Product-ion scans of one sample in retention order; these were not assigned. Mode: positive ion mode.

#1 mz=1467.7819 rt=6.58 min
991.674=1000 | 496.340=729 | 992.672=533 | 993.671=202 | 497.341=179
994.681=128 | 1013.667=125 | 1013.611=91 | 207.210=61 | 992.565=53
993.478=53

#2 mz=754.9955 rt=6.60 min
518.319=1000 | 496.338=935 | 519.323=271 | 497.340=250 | 104.111=167
459.245=107 | 184.076=72 | 520.327=70 | 498.343=63 | 478.328=31
460.251=29

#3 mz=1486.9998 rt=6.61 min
991.674=1000 | 496.339=753 | 992.678=565 | 497.344=284 | 993.695=155
1013.647=142 | 518.323=79 | 1486.996=63 | 1014.645=58 | 994.683=57
498.357=33 | 104.112=28 | 204.080=27 | 1079.498=26 | 993.552=24

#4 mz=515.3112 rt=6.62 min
459.246=1000 | 104.111=370 | 313.272=79 | 460.250=75 | 146.983=55

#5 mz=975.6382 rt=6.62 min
496.338=1000 | 497.342=345 | 518.319=315 | 184.074=134 | 519.327=104
488.260=83 | 498.344=60 | 104.110=59 | 478.329=39 | 559.296=34
459.246=32 | 522.350=30 | 520.344=29

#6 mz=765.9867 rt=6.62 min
518.321=1000 | 519.323=270 | 104.112=258 | 496.337=211 | 459.248=94
497.335=49 | 105.116=44 | 520.329=36 | 523.352=32 | 184.073=30
460.245=29 | 544.331=22

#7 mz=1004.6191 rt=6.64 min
496.338=1000 | 497.342=269 | 518.319=175 | 184.075=94 | 519.321=63
498.346=45 | 522.346=42 | 478.329=35 | 104.112=27 | 459.244=23
544.339=21

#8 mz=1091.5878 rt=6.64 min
496.337=1000 | 497.340=280 | 518.317=233 | 522.356=190 | 184.075=134
519.322=92 | 498.342=80 | 523.355=67 | 104.113=44 | 520.326=32
498.288=29 | 496.249=26 | 478.321=26 | 459.246=25

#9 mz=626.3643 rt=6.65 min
188.092=1000 | 220.036=709 | 122.063=635 | 542.320=461 | 276.063=432
152.072=399 | 543.323=166 | 170.083=160 | 206.105=132 | 189.097=112
140.069=93 | 153.077=85 | 277.063=76 | 623.049=72 | 623.024=70
573.339=67 | 134.058=61 | 524.304=58 | 572.322=58 | 85.033=55
123.057=55 | 221.038=55 | 98.990=54 | 624.047=51 | 95.054=48
123.075=44 | 232.132=42 | 292.301=42

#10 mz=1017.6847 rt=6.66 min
496.338=1000 | 522.355=749 | 518.319=612 | 184.074=583 | 1017.686=367
497.341=243 | 523.357=188 | 519.321=187 | 104.112=168 | 544.334=110
1014.655=89 | 1013.668=84 | 520.327=63 | 459.246=53 | 1015.666=40
498.351=39 | 524.357=39 | 510.357=34 | 337.276=34 | 545.338=31
521.336=31 | 625.465=26 | 504.338=24 | 460.251=24 | 478.324=24
186.081=22 | 185.079=22

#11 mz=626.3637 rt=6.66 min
188.093=1000 | 542.328=452 | 152.074=432 | 122.065=418 | 220.037=396
276.063=293 | 543.327=176 | 140.072=157 | 170.081=125 | 106.069=105
623.023=103 | 189.099=98 | 572.322=83 | 202.031=83 | 221.040=75
123.064=70 | 590.341=56 | 459.254=55 | 277.067=55 | 206.101=54
171.092=53 | 544.313=50 | 268.047=46 | 146.988=40 | 524.306=40
155.016=40 | 333.223=39 | 300.133=38

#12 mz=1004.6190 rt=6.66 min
496.338=1000 | 497.344=289 | 184.074=182 | 518.321=178 | 522.349=137
104.113=134 | 519.320=84 | 498.338=72 | 544.334=66 | 523.367=44
478.325=26 | 459.255=24 | 545.341=21 | 480.323=20

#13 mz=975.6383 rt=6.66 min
496.338=1000 | 497.341=291 | 518.320=177 | 184.075=87 | 498.346=49
522.350=45 | 104.111=43 | 519.320=39 | 478.317=25 | 488.261=21

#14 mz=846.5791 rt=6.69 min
518.321=1000 | 519.323=237 | 104.111=232 | 459.247=176 | 460.246=87
520.324=64 | 438.306=52 | 86.103=38 | 339.289=32 | 146.981=25
808.005=23 | 266.280=22 | 480.305=20

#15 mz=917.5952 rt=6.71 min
480.307=1000 | 339.288=519 | 438.296=514 | 481.309=227 | 462.296=202
439.302=141 | 482.357=136 | 340.291=97 | 420.283=55 | 419.256=54
463.300=53 | 482.315=46 | 266.285=34 | 198.050=34 | 483.355=33
522.354=32 | 482.268=30 | 460.278=30 | 284.294=28 | 155.012=23
496.336=23 | 440.299=21

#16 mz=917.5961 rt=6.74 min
480.307=1000 | 438.295=712 | 339.287=639 | 522.353=597 | 482.356=595
481.311=443 | 544.337=286 | 462.292=276 | 439.300=255 | 523.357=185
104.111=151 | 419.250=112 | 545.332=101 | 184.074=98 | 420.283=89
483.356=87 | 460.279=86 | 340.296=75 | 482.255=63 | 485.257=59
524.362=58 | 463.310=57 | 266.282=56 | 216.061=53 | 185.078=53
284.285=50 | 518.320=46 | 440.299=44

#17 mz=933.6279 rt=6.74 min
496.336=1000 | 497.340=286 | 544.336=174 | 184.074=120 | 104.112=108
545.341=78 | 498.343=51 | 522.352=49 | 478.322=35 | 438.290=34
523.353=26 | 339.282=24 | 485.268=22

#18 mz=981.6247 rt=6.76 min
544.334=1000 | 545.337=391 | 522.354=346 | 104.111=304 | 523.350=102
518.323=96 | 184.075=91 | 502.322=75 | 485.260=75 | 546.338=70
480.353=64 | 497.353=62 | 504.344=49 | 496.342=48 | 503.325=44
524.355=41 | 486.265=30 | 547.345=28 | 498.339=27 | 482.358=26
496.284=25 | 547.300=25 | 519.360=21

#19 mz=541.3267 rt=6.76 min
485.260=1000 | 104.111=398 | 146.983=89 | 486.265=84 | 339.284=41
86.102=31

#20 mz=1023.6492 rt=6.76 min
544.333=1000 | 104.110=371 | 545.336=231 | 522.351=192 | 502.327=180
523.359=124 | 497.340=115 | 485.259=107 | 496.337=74 | 546.355=68
503.331=60 | 184.076=57 | 480.332=54 | 524.356=47 | 544.241=31
339.289=30 | 504.335=30 | 1019.688=30 | 594.334=28 | 438.297=27
486.267=25 | 511.370=23 | 434.208=22 | 520.331=21 | 518.332=21

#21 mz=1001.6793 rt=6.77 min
522.353=1000 | 480.344=407 | 523.356=295 | 544.336=169 | 481.346=121
104.112=101 | 1001.692=81 | 184.074=77 | 482.356=47 | 545.338=46
524.359=44 | 504.344=41 | 518.322=30 | 505.346=21 | 485.265=20

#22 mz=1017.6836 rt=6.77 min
522.353=1000 | 496.339=677 | 523.356=334 | 544.333=272 | 1017.692=215
497.341=170 | 104.112=164 | 184.075=158 | 545.346=71 | 438.300=62
524.358=47 | 518.323=45 | 105.118=44 | 504.340=43 | 485.249=42
478.327=29 | 498.348=28 | 502.328=27 | 510.349=25 | 498.288=24
480.334=24 | 519.322=22 | 625.447=22 | 185.086=22 | 802.436=20

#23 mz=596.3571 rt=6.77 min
184.074=1000 | 462.265=620 | 158.084=516 | 220.037=384 | 122.063=367
104.112=293 | 337.253=282 | 140.074=255 | 276.064=220 | 542.320=172
176.093=169 | 208.067=126 | 338.258=125 | 126.025=122 | 543.335=122
339.291=109 | 199.152=76 | 185.134=75 | 319.241=73 | 86.104=69
320.245=68 | 464.249=68 | 463.263=66 | 186.078=65 | 161.138=64
221.043=64 | 227.144=60 | 211.150=58

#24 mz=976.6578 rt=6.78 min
544.337=1000 | 496.337=446 | 522.354=273 | 480.343=266 | 545.341=243
104.112=236 | 497.343=135 | 518.318=133 | 485.262=132 | 523.360=103
502.324=68 | 184.076=51 | 498.349=47 | 532.337=40 | 519.326=37
480.295=37 | 481.319=35 | 488.264=29 | 546.343=27 | 315.253=27
478.323=26 | 438.289=25 | 339.285=24 | 460.278=24 | 482.349=24

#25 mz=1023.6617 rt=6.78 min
544.333=1000 | 522.356=241 | 496.338=237 | 545.340=234 | 497.337=189
502.320=175 | 518.328=145 | 523.360=105 | 480.339=92 | 104.110=82
184.076=71 | 485.265=68 | 1019.726=65 | 533.337=52 | 546.326=44
438.294=43 | 546.286=43 | 439.300=41 | 510.359=41 | 486.271=41
504.338=40 | 531.265=38 | 434.202=37 | 524.343=37 | 499.355=36
503.337=34 | 544.263=32 | 297.248=30

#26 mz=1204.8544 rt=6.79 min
544.334=1000 | 522.353=233 | 545.334=114 | 546.339=96 | 480.322=61
596.368=48 | 1188.445=42 | 1091.452=39 | 804.497=38 | 673.447=35
1198.803=34 | 485.263=32

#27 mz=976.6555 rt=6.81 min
544.335=1000 | 522.357=403 | 496.341=323 | 518.324=280 | 480.347=166
104.112=163 | 545.335=150 | 523.362=120 | 497.345=111 | 485.263=110
356.190=99 | 184.075=89 | 488.260=82 | 105.116=68 | 482.347=66
519.336=65 | 481.345=59 | 438.298=59 | 524.358=52 | 136.077=48
502.317=47 | 489.255=47 | 546.357=47 | 228.131=43 | 510.340=42
279.233=42 | 505.348=39 | 431.223=37

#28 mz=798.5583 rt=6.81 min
502.325=1000 | 104.109=507 | 443.255=435 | 503.326=249 | 444.257=189
184.072=138 | 544.340=129 | 356.271=80 | 355.269=70 | 661.388=68
485.264=67 | 486.264=63 | 341.305=62 | 504.255=59 | 351.248=56
342.188=55 | 246.115=55 | 171.105=53 | 405.365=53 | 123.077=50
445.257=50 | 504.337=49 | 545.344=48 | 163.058=47 | 363.114=47
193.166=46 | 354.334=45 | 364.151=45

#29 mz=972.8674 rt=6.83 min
544.337=1000 | 522.353=817 | 496.336=479 | 464.313=292 | 488.249=273
545.336=173 | 497.342=158 | 468.315=153 | 518.327=152 | 465.315=150
559.297=150 | 507.268=147 | 510.360=133 | 246.153=130 | 496.297=124
480.347=119 | 431.239=115 | 489.253=114 | 317.188=111 | 502.316=110
466.317=96 | 672.379=89 | 801.406=89 | 489.316=88 | 488.308=82
914.509=81 | 511.359=78 | 480.311=76

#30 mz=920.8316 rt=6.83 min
544.338=1000 | 518.325=595 | 438.293=424 | 545.332=358 | 464.306=305
480.321=232 | 439.295=215 | 465.318=188 | 522.341=180 | 486.299=159
496.342=144 | 527.311=139 | 515.292=136 | 189.113=134 | 481.314=134
356.204=133 | 403.190=130 | 519.327=112 | 105.114=106 | 523.370=102
360.182=96 | 488.253=96 | 516.284=94 | 512.275=87 | 490.284=86
602.321=86 | 488.309=85 | 576.370=85

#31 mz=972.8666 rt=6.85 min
464.311=1000 | 508.373=860 | 506.323=463 | 488.254=418 | 486.292=352
507.274=306 | 544.337=281 | 509.374=257 | 510.349=231 | 508.272=203
496.339=184 | 175.119=173 | 507.323=165 | 465.316=153 | 559.294=127
104.114=122 | 480.337=102 | 672.384=101 | 508.326=100 | 356.193=97
522.350=76 | 490.283=71 | 530.354=69 | 489.282=66 | 487.296=64
545.331=64 | 488.312=61 | 497.337=61

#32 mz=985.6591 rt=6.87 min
522.353=1000 | 523.352=265 | 464.310=198 | 184.073=92 | 465.313=53
524.364=53 | 518.314=52 | 496.339=30 | 530.355=28 | 544.337=28
508.374=27 | 104.112=21 | 524.292=21 | 519.334=21

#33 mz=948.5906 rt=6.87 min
464.311=1000 | 486.291=610 | 465.314=281 | 487.296=137 | 443.253=96
544.334=96 | 292.305=82 | 446.304=57 | 198.053=55 | 508.365=55
518.319=54 | 480.344=44 | 310.304=44 | 173.025=43 | 510.359=39
532.335=37 | 482.362=33 | 438.289=33 | 545.344=32 | 481.335=31
425.237=30 | 530.346=29 | 444.261=25 | 508.267=25 | 522.356=23
928.577=22 | 104.112=22 | 176.992=22

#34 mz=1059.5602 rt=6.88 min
464.310=1000 | 465.313=360 | 466.314=129 | 530.350=80 | 532.342=76
104.111=72 | 446.323=52 | 544.330=52 | 187.111=47 | 496.338=45
594.366=45 | 292.296=42 | 510.355=41 | 519.314=40 | 546.342=40
572.358=40 | 596.303=40 | 518.304=39 | 542.313=39 | 533.349=37
398.320=37 | 486.283=37 | 522.355=35 | 654.360=34 | 530.278=33
532.212=33 | 578.273=32 | 595.294=32

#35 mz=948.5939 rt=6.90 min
464.311=1000 | 486.292=307 | 465.313=269 | 510.355=161 | 518.314=120
446.295=103 | 310.307=91 | 487.310=83 | 292.300=80 | 466.320=77
104.111=72 | 443.253=64 | 532.338=59 | 511.348=58 | 519.323=56
480.286=50 | 459.242=46 | 390.269=45 | 97.105=44 | 184.076=44
545.324=43 | 508.361=39 | 155.013=36 | 544.331=36 | 488.304=34
570.334=34 | 482.357=32 | 496.333=32

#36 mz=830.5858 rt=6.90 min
532.335=1000 | 530.355=297 | 473.261=250 | 104.111=245 | 533.341=225
531.358=118 | 471.286=103 | 474.264=50 | 534.340=43 | 472.290=35
528.347=25 | 100.115=22

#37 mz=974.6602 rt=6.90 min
510.352=1000 | 511.356=338 | 488.254=333 | 544.333=191 | 508.374=183
356.191=164 | 464.309=147 | 559.291=121 | 104.110=119 | 570.350=98
136.076=86 | 672.376=81 | 507.262=78 | 486.290=71 | 914.509=65
257.127=65 | 801.413=63 | 184.076=61 | 431.242=60 | 328.196=59
489.259=58 | 509.381=57 | 560.304=54 | 512.371=53 | 545.331=47
317.189=46 | 246.156=45 | 506.358=45

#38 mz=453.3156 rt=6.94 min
453.315=1000 | 280.304=341 | 95.090=121 | 115.041=114 | 98.988=105
123.048=89 | 298.313=89 | 149.137=75 | 135.003=67 | 164.081=55
121.103=54 | 149.061=53 | 84.087=51 | 149.094=50 | 451.298=49
108.071=49 | 277.213=49 | 140.010=47 | 451.362=46 | 120.089=46
184.074=46 | 217.200=45 | 189.124=44 | 181.049=44 | 77.044=42
237.157=42 | 193.085=40 | 229.193=40

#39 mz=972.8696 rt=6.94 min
488.256=1000 | 510.357=487 | 246.154=336 | 559.299=333 | 544.328=302
317.190=264 | 464.312=264 | 489.255=256 | 356.191=252 | 431.233=226
672.376=223 | 506.362=220 | 175.119=215 | 507.270=204 | 486.299=199
467.273=180 | 313.271=163 | 507.360=148 | 914.508=139 | 570.352=134
496.337=129 | 508.371=128 | 314.282=121 | 511.352=121 | 522.354=107
490.274=102 | 673.383=100 | 120.082=97

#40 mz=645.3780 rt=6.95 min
341.302=1000 | 188.092=616 | 342.305=373 | 560.336=217 | 152.073=118
542.326=113 | 206.105=109 | 122.062=109 | 140.074=92 | 220.034=75
170.084=73 | 294.075=69 | 561.332=63 | 343.318=62 | 189.096=55
250.047=40 | 341.259=39 | 543.322=35 | 276.059=28 | 339.284=26
344.311=26 | 572.345=25 | 123.066=24 | 207.110=23 | 134.066=23
198.088=23 | 560.271=23 | 608.338=22

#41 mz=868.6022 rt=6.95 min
570.353=1000 | 104.111=681 | 511.276=369 | 571.353=341 | 572.359=114
512.291=112 | 544.336=107 | 511.207=75 | 572.301=61 | 439.281=57
464.307=56 | 419.217=46 | 865.506=45 | 528.341=43 | 86.099=42
460.264=41 | 109.024=38 | 373.117=38 | 398.227=38 | 405.190=38
98.984=38 | 299.251=36

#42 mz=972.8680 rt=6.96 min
488.259=1000 | 559.293=457 | 464.318=282 | 246.157=267 | 356.190=261
317.189=255 | 489.261=246 | 431.238=243 | 507.267=230 | 510.352=205
672.384=185 | 544.333=165 | 560.297=158 | 801.420=146 | 175.117=142
467.271=115 | 313.278=108 | 485.283=104 | 486.291=94 | 506.355=90
673.385=89 | 522.349=80 | 570.349=76 | 432.236=70 | 136.078=70
496.333=70 | 318.198=67 | 487.305=63

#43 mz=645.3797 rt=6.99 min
341.304=1000 | 188.093=605 | 342.305=295 | 560.343=280 | 206.103=167
122.065=136 | 542.319=108 | 140.076=103 | 220.038=78 | 152.073=75
170.087=60 | 294.073=56 | 562.331=54 | 349.264=47 | 561.337=44
643.379=44 | 134.063=40 | 343.214=37 | 590.348=37 | 608.355=37
231.170=31 | 561.311=31 | 321.236=30 | 167.049=28 | 544.252=27
153.156=26 | 310.307=25 | 127.040=24

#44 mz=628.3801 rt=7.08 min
188.093=1000 | 544.338=698 | 122.064=553 | 220.036=517 | 152.072=508
545.336=380 | 276.066=378 | 189.096=250 | 170.079=243 | 140.073=238
206.100=230 | 134.062=202 | 106.069=174 | 574.349=157 | 124.076=138
526.334=137 | 109.038=115 | 195.104=107 | 221.045=102 | 250.041=95
294.319=90 | 153.077=87 | 628.380=85 | 402.325=83 | 278.060=74
96.048=73 | 466.328=73 | 167.088=72

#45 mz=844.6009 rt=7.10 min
546.351=1000 | 547.353=342 | 487.275=325 | 488.285=135 | 548.355=85
146.986=67 | 544.339=38 | 341.308=32 | 545.332=31 | 489.282=30
546.208=23 | 546.270=23

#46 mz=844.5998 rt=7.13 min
546.344=1000 | 487.276=424 | 547.358=401 | 146.982=123 | 342.316=93
341.304=86 | 488.292=63 | 104.110=62 | 504.288=61 | 544.330=58
548.356=52 | 483.324=41 | 464.306=40 | 217.198=40 | 548.300=39
489.277=37 | 408.298=34 | 441.218=33 | 162.050=33 | 142.025=32
341.257=31 | 351.237=31 | 424.162=31 | 198.055=30 | 279.262=29
478.311=28 | 205.144=28 | 488.255=28

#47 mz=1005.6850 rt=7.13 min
524.370=1000 | 184.075=810 | 482.322=411 | 341.302=239 | 525.371=236
526.293=150 | 483.326=118 | 464.314=103 | 522.355=84 | 342.312=76
527.287=55 | 526.370=44 | 546.350=43 | 185.079=41 | 216.062=34
523.348=28 | 504.304=27 | 525.298=26 | 615.329=25 | 574.384=23
465.307=23

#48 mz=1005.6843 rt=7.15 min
524.370=1000 | 184.073=866 | 482.323=828 | 341.303=403 | 525.371=351
526.284=239 | 464.311=237 | 483.329=213 | 522.358=161 | 504.307=100
342.303=84 | 546.343=70 | 526.370=67 | 524.303=62 | 527.287=60
465.318=59 | 523.350=54 | 421.266=51 | 310.319=45 | 522.315=42
507.367=41 | 505.309=40 | 524.270=37 | 216.062=36 | 506.368=34
461.275=32 | 484.336=31 | 508.296=31

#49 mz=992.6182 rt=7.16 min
482.322=1000 | 341.303=462 | 483.321=236 | 464.315=219 | 342.308=138
465.310=98 | 504.294=83 | 546.356=65 | 505.315=54 | 421.274=53
484.331=51 | 524.361=50 | 184.079=42 | 310.310=40 | 482.263=36
658.254=35 | 311.313=31 | 547.349=31 | 508.338=29 | 343.309=28
422.274=28 | 616.337=28 | 508.382=25 | 508.270=24 | 216.059=23
512.304=23 | 216.016=22 | 506.306=21

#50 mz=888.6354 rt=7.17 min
482.321=1000 | 341.302=387 | 483.324=215 | 464.314=175 | 342.305=79
465.317=73 | 484.326=49 | 421.272=29 | 310.309=26 | 546.352=23
339.288=20

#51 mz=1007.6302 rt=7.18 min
482.320=1000 | 524.367=910 | 341.301=425 | 184.071=362 | 525.372=322
483.323=223 | 526.285=219 | 464.309=190 | 342.305=143 | 546.345=89
522.354=75 | 527.286=72 | 526.369=62 | 465.315=61 | 504.294=57
421.266=39 | 484.323=35 | 547.351=35 | 500.238=34 | 422.265=31
596.386=31 | 521.271=31 | 339.288=30 | 466.317=27 | 600.389=27
525.302=26 | 505.306=24 | 545.372=24

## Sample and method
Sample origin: Mus musculus
Mass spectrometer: maXis 4G
Treatment: taurocholic acid gavage
Extract: methanol-water (7:3)
Material: caecum
Title: Bile acids gavage experiment
MassIVE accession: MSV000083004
